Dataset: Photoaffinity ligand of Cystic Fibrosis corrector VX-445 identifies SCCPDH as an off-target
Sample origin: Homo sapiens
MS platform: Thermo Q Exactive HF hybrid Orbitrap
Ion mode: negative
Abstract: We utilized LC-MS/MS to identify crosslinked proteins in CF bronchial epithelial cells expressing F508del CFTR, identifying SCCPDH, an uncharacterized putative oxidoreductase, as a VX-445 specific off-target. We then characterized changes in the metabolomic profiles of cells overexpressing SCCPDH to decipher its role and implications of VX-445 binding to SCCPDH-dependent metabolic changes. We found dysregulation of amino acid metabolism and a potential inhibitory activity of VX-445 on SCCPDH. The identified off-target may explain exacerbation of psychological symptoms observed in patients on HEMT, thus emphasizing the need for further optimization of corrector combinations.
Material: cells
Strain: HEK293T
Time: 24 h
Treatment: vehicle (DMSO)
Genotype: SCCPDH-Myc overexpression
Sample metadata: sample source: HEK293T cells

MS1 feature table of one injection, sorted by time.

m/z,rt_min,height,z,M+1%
445.011,1.72,2.3e4,-,-
833.613,1.72,2.2e4,-,-
273.017,1.72,5.3e4,-,-
790.599,1.72,5.1e4,-,-
255.026,1.72,2.4e4,-,-
262.995,1.72,2.3e4,-,-
533.006,1.72,2.3e4,-,-
172.097,1.73,3.0e4,-,-
71.014,1.73,2.4e4,-,-
778.563,1.73,3.1e4,1,57
499.020,1.73,2.4e4,-,-
106.040,1.74,1.6e5,-,-
832.609,1.74,3.5e4,-,-
515.015,1.74,2.9e4,-,-
467.013,1.74,2.4e4,-,-
728.562,1.74,2.2e4,-,-
744.557,1.74,5.6e4,1,47
243.078,1.74,4.1e4,-,-
403.001,1.74,2.2e4,-,-
199.170,1.74,2.1e4,-,-
231.081,1.75,7.6e4,-,-
187.061,1.75,1.2e5,-,-
415.021,1.75,3.7e4,-,-
95.025,1.75,2.5e4,-,-
251.131,1.75,2.3e4,-,-
125.060,1.76,3.2e4,-,-
219.087,1.76,2.3e4,-,-
212.997,1.76,2.2e4,-,-
173.045,1.76,2.2e4,-,-
146.057,1.76,8.2e4,-,-
87.045,1.76,4.2e4,-,-
231.087,1.76,3.5e4,-,-
331.002,1.76,3.4e4,-,-
303.007,1.76,3.0e4,-,-
369.035,1.76,2.8e4,-,-
391.289,1.76,2.2e4,-,-
495.009,1.76,2.1e4,-,-
171.011,1.77,6.8e4,-,-
145.051,1.77,5.2e4,-,-
197.093,1.77,3.9e4,-,-
199.007,1.77,3.5e4,-,-
83.025,1.77,1.9e5,-,-
129.018,1.77,6.6e4,-,-
336.993,1.77,3.9e4,-,-
783.643,1.77,3.1e4,-,-
451.038,1.77,2.7e4,-,-
243.087,1.77,3.3e4,-,-
501.036,1.77,2.6e4,-,-
229.071,1.77,2.4e4,-,-
463.002,1.77,2.4e4,-,-
323.107,1.77,2.4e4,-,-
479.033,1.77,2.3e4,-,-
281.005,1.77,2.2e4,-,-
399.026,1.77,2.2e4,-,-
117.055,1.78,1.7e5,-,-
317.007,1.78,4.9e4,-,-
308.115,1.78,4.1e4,-,-
99.045,1.78,3.7e4,-,-
211.105,1.78,3.2e4,-,-
397.030,1.78,2.8e4,-,-
529.030,1.78,2.7e4,-,-
313.081,1.78,7.7e4,-,-
503.194,1.78,6.7e4,1,38
782.639,1.78,5.7e4,-,-
273.098,1.78,3.9e4,-,-
528.273,1.78,2.7e4,-,-
304.986,1.78,2.4e4,-,-
527.015,1.78,2.3e4,-,-
595.023,1.78,2.1e4,-,-
106.040,1.79,1.2e5,-,-
202.087,1.79,7.5e4,-,-
481.029,1.79,2.4e4,-,-
127.039,1.79,2.3e4,-,-
307.112,1.79,2.3e5,-,-
490.188,1.79,1.8e5,-,-
747.567,1.79,1.2e5,1,42
115.003,1.79,7.7e4,-,-
355.020,1.79,6.8e4,-,-
553.213,1.79,5.8e4,1,37
299.016,1.79,3.4e4,-,-
267.075,1.79,3.3e4,-,-
308.089,1.79,3.2e4,-,-
214.993,1.79,3.0e4,-,-
269.005,1.79,2.9e4,-,-
144.923,1.79,2.7e4,-,-
386.990,1.79,2.6e4,-,-
324.993,1.79,2.3e4,-,-
187.941,1.80,7.3e4,-,-
506.289,1.80,6.6e4,-,-
368.999,1.80,4.4e4,-,-
437.023,1.80,4.3e4,-,-
136.862,1.80,3.4e4,-,-
235.003,1.80,3.3e4,-,-
84.951,1.80,3.2e4,-,-
331.022,1.80,3.0e4,-,-
271.001,1.80,2.9e4,-,-
96.960,1.80,2.8e4,-,-
136.964,1.80,2.7e4,-,-
265.010,1.80,2.4e4,-,-
430.996,1.80,2.3e4,-,-
